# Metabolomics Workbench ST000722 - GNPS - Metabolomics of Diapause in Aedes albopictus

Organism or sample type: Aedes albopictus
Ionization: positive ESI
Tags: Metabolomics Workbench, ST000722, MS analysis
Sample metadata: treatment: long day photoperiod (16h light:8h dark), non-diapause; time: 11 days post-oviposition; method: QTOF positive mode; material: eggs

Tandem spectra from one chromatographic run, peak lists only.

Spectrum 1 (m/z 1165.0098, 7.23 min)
mz,intensity
574.517,999
586.512,37
613.481,825
1165.012,825

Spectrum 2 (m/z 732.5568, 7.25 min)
mz,intensity
184.073,258
185.076,20
591.536,738
732.562,999

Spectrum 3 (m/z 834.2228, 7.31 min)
mz,intensity
147.066,7
184.071,13
207.030,10
223.062,21
267.000,26
281.051,56
297.079,15
341.020,57
355.073,206
371.101,286
429.091,102
445.120,136
447.090,12
503.095,8
519.155,11
521.131,13
589.541,8
651.521,8
775.518,8
775.552,21
775.594,14
776.589,18
776.643,14
832.005,6
834.224,999

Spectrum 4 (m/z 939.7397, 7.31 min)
mz,intensity
121.065,190
662.626,73
669.653,179
669.684,35
687.669,96
740.458,88
771.690,76
789.718,176
807.715,85
807.739,26
825.734,999
842.699,35
842.762,653
842.826,37
859.768,23
905.685,43
905.705,65
922.722,733

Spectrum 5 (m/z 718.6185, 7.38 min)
mz,intensity
208.206,39
209.210,21
393.392,33
558.563,31
559.565,312
576.575,90
577.571,999
657.545,54
700.586,182

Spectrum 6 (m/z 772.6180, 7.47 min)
mz,intensity
184.073,170
631.567,378
772.617,999

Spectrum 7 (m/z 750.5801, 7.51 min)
mz,intensity
88.113,25
477.350,13
478.359,17
479.373,18
570.552,19
605.555,49
606.548,31
607.557,240
608.564,149
609.564,614
750.578,999

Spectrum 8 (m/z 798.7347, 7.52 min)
mz,intensity
121.065,108
184.074,534
185.074,121
186.078,37
234.219,24
262.255,103
391.280,39
600.571,726
602.587,41
618.579,102
643.645,35
657.551,26
657.574,127
763.686,65
780.635,999
781.704,298
798.741,112

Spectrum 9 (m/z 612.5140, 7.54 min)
mz,intensity
311.259,313
312.262,504
313.265,343
339.290,291
340.293,524
341.297,423
357.069,22
575.505,48
576.508,95
577.510,999
595.521,175

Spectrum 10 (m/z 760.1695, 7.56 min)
mz,intensity
124.999,28
184.073,999
185.075,56
579.588,43
597.600,46
598.608,23
619.567,104

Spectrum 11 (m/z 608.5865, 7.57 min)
mz,intensity
206.190,64
208.207,94
282.279,36
310.301,34
310.316,30
311.259,151
327.075,45
328.074,28
337.274,137
383.138,87
384.144,111
439.213,94
440.206,310
495.268,244
496.268,999
530.546,34
541.470,25
551.328,89
552.331,902
572.534,84
572.558,52
573.486,183
573.514,73
575.503,35
590.555,332
591.450,26
591.511,47
591.588,37

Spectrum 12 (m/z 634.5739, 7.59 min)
mz,intensity
203.179,68
234.218,27
269.229,104
287.236,191
313.274,999
339.285,31
361.272,230
599.504,393
616.562,71
617.515,493

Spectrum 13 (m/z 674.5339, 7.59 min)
mz,intensity
135.119,12
175.114,13
189.163,20
203.180,34
269.221,33
287.239,36
311.261,17
313.274,17
353.268,251
355.293,71
401.278,29
403.284,40
403.294,36
439.226,40
495.254,32
495.269,81
533.525,66
533.557,33
551.331,92
569.475,17
597.475,23
607.409,18
638.603,30
656.610,49
656.624,12
657.501,36
657.524,79
674.542,999

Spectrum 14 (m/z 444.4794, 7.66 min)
mz,intensity
71.087,16
139.107,15
139.122,38
185.116,175
297.241,11
427.369,243
427.393,99
444.477,999

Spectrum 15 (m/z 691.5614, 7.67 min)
mz,intensity
59.062,39
301.139,171
321.215,50
375.224,27
413.269,588
532.536,24
549.494,47
549.524,28
550.496,999
576.507,149
590.548,54
631.461,40
638.547,31
673.557,27

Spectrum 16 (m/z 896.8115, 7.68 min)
mz,intensity
121.064,289
184.076,38
723.705,184
723.753,34
741.696,52
811.600,27
825.739,32
825.768,48
838.637,497
843.757,193
843.811,32
861.736,33
861.775,58
861.808,25
879.691,41
879.781,999

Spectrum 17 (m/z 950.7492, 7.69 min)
mz,intensity
121.064,250
679.684,32
697.696,278
715.699,110
799.745,22
817.749,193
835.759,130
853.767,999
870.794,757
897.712,35
933.719,82
950.750,820

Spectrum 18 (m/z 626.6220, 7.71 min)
mz,intensity
59.063,133
123.120,9
259.201,11
277.220,13
295.235,9
309.244,24
327.255,28
327.284,31
328.296,12
329.294,10
337.276,8
338.285,23
339.289,20
340.290,8
352.252,8
353.252,10
353.273,12
354.266,8
355.277,19
527.475,13
568.570,30
590.529,10
591.510,30
591.538,74
609.507,118
609.573,14
624.625,14
626.618,999

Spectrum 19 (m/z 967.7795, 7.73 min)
mz,intensity
121.066,126
137.058,23
679.670,34
690.652,34
697.689,138
715.709,97
799.740,33
817.753,111
835.753,120
851.748,39
853.767,999
870.792,714
897.701,20
933.735,74
950.749,779

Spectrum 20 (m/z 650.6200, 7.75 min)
mz,intensity
59.063,138
123.114,23
147.115,21
163.150,31
187.154,20
234.222,30
237.222,39
243.206,51
261.224,105
351.254,56
353.271,353
355.285,305
377.270,305
379.286,642
381.300,79
407.318,74
409.334,48
547.472,245
573.490,446
574.533,36
574.587,30
615.531,45
631.484,25
632.578,44
633.516,227
633.543,30
648.573,19
650.621,999

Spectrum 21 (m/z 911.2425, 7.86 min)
mz,intensity
282.053,14
341.015,27
355.072,82
356.062,40
358.069,26
371.118,24
372.111,55
373.093,41
374.104,44
429.097,25
430.086,21
431.088,39
432.098,22
445.121,20
445.133,15
446.116,20
446.143,20
447.132,29
448.115,23
522.139,36
534.034,16
631.504,28
632.505,39
633.462,27
633.497,63
816.391,26
831.716,174
911.238,999

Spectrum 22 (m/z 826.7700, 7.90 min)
mz,intensity
121.064,287
493.350,65
507.425,66
521.463,56
548.465,46
549.499,63
561.559,23
563.461,46
581.503,24
591.493,36
643.550,223
646.603,87
671.674,215
767.501,286
767.527,135
767.606,54
773.732,41
791.662,55
791.691,55
791.730,189
808.630,188
809.634,70
809.731,999
809.778,198
814.655,63
814.678,42
824.093,28
826.763,577

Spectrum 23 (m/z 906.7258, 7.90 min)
mz,intensity
121.064,127
175.118,98
353.274,29
391.289,35
589.490,32
604.541,16
616.472,29
617.463,16
617.526,24
626.520,54
628.552,32
671.666,52
732.539,31
773.716,21
788.564,22
791.748,44
809.741,508
826.737,52
826.761,185
870.803,26
871.707,35
871.735,15
888.775,38
888.816,25
889.484,15
889.689,80
903.845,19
906.718,999

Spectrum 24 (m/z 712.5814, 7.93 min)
mz,intensity
103.082,32
155.114,34
211.205,42
229.187,35
395.284,46
395.301,38
425.347,84
437.962,33
439.340,999
439.374,63
441.317,444
453.358,308
467.381,735
495.397,43
523.476,587
537.488,265
549.505,50
551.510,50
565.502,37
571.465,46
579.510,37
579.544,37
582.512,80
582.534,94
645.577,40
677.579,51
694.588,123
695.533,81

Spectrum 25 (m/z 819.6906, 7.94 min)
mz,intensity
184.070,44
185.074,14
530.381,20
547.474,52
548.475,150
575.504,13
576.502,18
591.566,579
633.588,22
634.590,40
732.591,477
761.592,148
784.622,22
784.653,12
819.692,999

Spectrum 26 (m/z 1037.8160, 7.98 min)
mz,intensity
137.060,102
751.712,56
751.743,139
751.774,23
769.747,50
787.757,23
869.771,82
869.805,34
887.791,222
905.788,75
905.822,34
923.811,799
940.833,999
1020.729,35
1020.795,605
1037.810,671

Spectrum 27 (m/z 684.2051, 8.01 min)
mz,intensity
73.047,11
147.065,26
207.032,47
221.084,93
267.000,40
281.052,61
295.104,24
324.986,15
341.019,298
355.071,210
400.986,41
415.037,10
429.090,468
445.121,13
475.007,16
489.055,19
651.148,10
684.205,999

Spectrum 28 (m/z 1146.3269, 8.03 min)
mz,intensity
221.085,8
266.998,10
281.051,23
297.079,9
341.019,28
355.073,106
371.103,108
429.089,92
445.123,82
503.106,37
519.138,19
576.586,6
577.121,8
667.180,6
815.218,7
889.243,5
1095.245,12
1095.284,7
1111.293,117
1146.339,999

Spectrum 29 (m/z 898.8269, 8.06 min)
mz,intensity
121.064,191
137.060,32
547.470,35
725.716,188
743.730,71
845.776,163
863.778,115
881.795,999
898.820,850

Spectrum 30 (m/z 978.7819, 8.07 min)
mz,intensity
121.064,142
137.059,50
707.718,18
725.717,152
727.721,40
743.729,47
827.759,18
845.777,152
863.783,149
864.787,56
879.781,32
881.796,829
896.804,22
898.824,579
913.483,18
925.719,21
943.761,20
961.762,116
961.805,25
978.779,999

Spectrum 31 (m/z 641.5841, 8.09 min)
mz,intensity
338.278,29
339.288,127
340.293,302
341.297,350
342.300,207
343.312,38
564.508,31
604.541,59
605.543,49
606.546,999
624.557,95
641.581,756

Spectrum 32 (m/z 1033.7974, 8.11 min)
mz,intensity
413.268,267
643.529,999
1033.811,435

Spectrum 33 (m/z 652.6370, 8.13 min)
mz,intensity
59.063,138
237.223,32
263.238,62
265.252,41
297.279,122
311.295,150
353.269,884
355.285,390
379.285,685
381.301,992
409.334,78
547.473,56
575.503,999
576.571,39
617.532,27
635.528,159

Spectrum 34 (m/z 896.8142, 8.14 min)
mz,intensity
137.059,312
301.144,68
578.508,23
617.518,36
617.556,22
618.515,80
618.580,838
668.609,23
725.719,159
743.730,37
838.605,26
838.635,38
843.764,97
861.680,22
861.768,368
878.665,29
879.783,999

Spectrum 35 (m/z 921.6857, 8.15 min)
mz,intensity
301.142,84
643.527,999
921.695,862

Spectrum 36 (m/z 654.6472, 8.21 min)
mz,intensity
59.062,101
297.280,11
298.283,9
312.301,12
339.283,9
353.268,31
354.275,14
355.281,24
355.319,7
380.291,11
381.302,41
382.302,16
383.309,31
550.624,24
551.495,11
573.526,11
577.519,41
578.599,8
596.593,13
605.545,9
619.531,8
619.566,29
619.623,8
636.561,12
637.302,22
637.575,21
652.561,9
654.648,999

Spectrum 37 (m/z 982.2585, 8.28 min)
mz,intensity
267.003,13
281.053,42
297.082,15
341.017,37
355.071,111
371.103,100
415.057,5
429.088,65
445.120,65
519.133,13
519.152,8
595.116,7
838.624,8
885.757,24
885.785,14
965.726,10
965.746,9
979.146,10
982.256,999

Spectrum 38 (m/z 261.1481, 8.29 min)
mz,intensity
98.977,999
99.979,93
138.097,219
139.996,330
140.006,110
158.996,352
160.007,825
160.035,353
226.147,700

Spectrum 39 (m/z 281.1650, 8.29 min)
mz,intensity
65.041,28
121.031,36
122.028,26
123.033,41
149.022,618
150.026,738
151.029,999
205.082,51
206.087,123
207.090,185
281.169,244

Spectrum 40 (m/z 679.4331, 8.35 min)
mz,intensity
59.062,26
338.277,26
343.052,30
379.293,21
380.288,62
399.123,28
455.183,193
511.243,999
567.306,435
602.528,35
619.531,47
623.369,434
679.431,962

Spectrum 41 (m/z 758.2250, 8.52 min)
mz,intensity
147.065,26
184.072,24
207.031,21
221.083,57
267.001,12
281.051,247
295.102,14
326.966,22
341.018,117
355.069,92
369.123,8
400.987,6
415.038,87
429.089,150
475.004,8
503.108,222
741.201,12
755.811,8
758.222,999

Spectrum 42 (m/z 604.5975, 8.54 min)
mz,intensity
224.235,13
236.235,318
252.137,30
254.254,30
264.264,10
282.281,11
290.224,14
334.215,19
368.391,28
550.626,69
569.503,30
574.590,50
586.592,115
586.629,20
587.525,51
602.632,15
604.596,999

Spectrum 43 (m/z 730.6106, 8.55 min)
mz,intensity
184.073,218
281.210,21
283.227,33
487.381,105
489.393,267
491.416,21
547.473,42
589.589,999

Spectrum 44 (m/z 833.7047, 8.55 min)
mz,intensity
59.062,8
251.202,9
311.294,9
519.447,12
520.438,22
546.461,9
547.474,56
548.479,123
561.452,210
562.453,387
573.493,11
574.490,22
575.494,12
576.506,15
589.483,17
590.486,39
648.524,10
774.514,12
784.624,20
798.669,25
815.684,9
816.677,245
833.708,999

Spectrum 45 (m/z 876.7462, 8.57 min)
mz,intensity
59.063,12
88.114,7
293.211,45
549.488,103
575.506,17
576.508,9
577.436,8
577.460,5
577.517,48
587.464,12
603.461,233
603.537,22
605.477,210
605.566,6
631.490,12
818.654,5
841.661,7
841.696,18
859.702,64
874.005,6
876.744,999

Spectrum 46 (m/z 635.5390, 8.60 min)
mz,intensity
171.081,12
173.095,138
175.107,10
175.116,12
187.113,12
381.317,447
618.434,46
618.521,21
633.521,9
635.544,999

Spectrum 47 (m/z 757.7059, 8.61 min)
mz,intensity
184.072,369
185.078,57
281.051,160
341.018,79
355.071,77
415.039,69
429.095,97
486.368,68
503.108,137
515.409,86
516.412,179
517.429,92
518.427,150
615.605,78
616.612,999
740.579,49

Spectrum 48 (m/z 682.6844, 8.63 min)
mz,intensity
59.063,55
381.299,52
382.315,24
383.310,29
409.331,20
411.343,21
496.274,70
497.274,62
552.347,30
553.331,52
553.355,40
579.547,29
605.549,32
608.401,29
609.403,230
647.568,24
647.617,27
665.461,999
665.552,36
682.682,555

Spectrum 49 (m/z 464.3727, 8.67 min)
mz,intensity
74.097,596
173.131,57
343.025,60
417.317,44
429.079,90
436.450,68
447.351,69
464.379,999

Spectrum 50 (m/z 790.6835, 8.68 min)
mz,intensity
184.073,860
185.076,74
519.438,154
547.466,128
549.492,44
605.549,999
732.563,251
772.672,57
773.634,42
773.672,42

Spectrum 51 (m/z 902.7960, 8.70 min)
mz,intensity
59.062,195
88.113,53
293.211,225
575.503,757
603.461,962
603.535,92
605.483,129
629.482,227
631.494,999
867.711,246
885.720,328
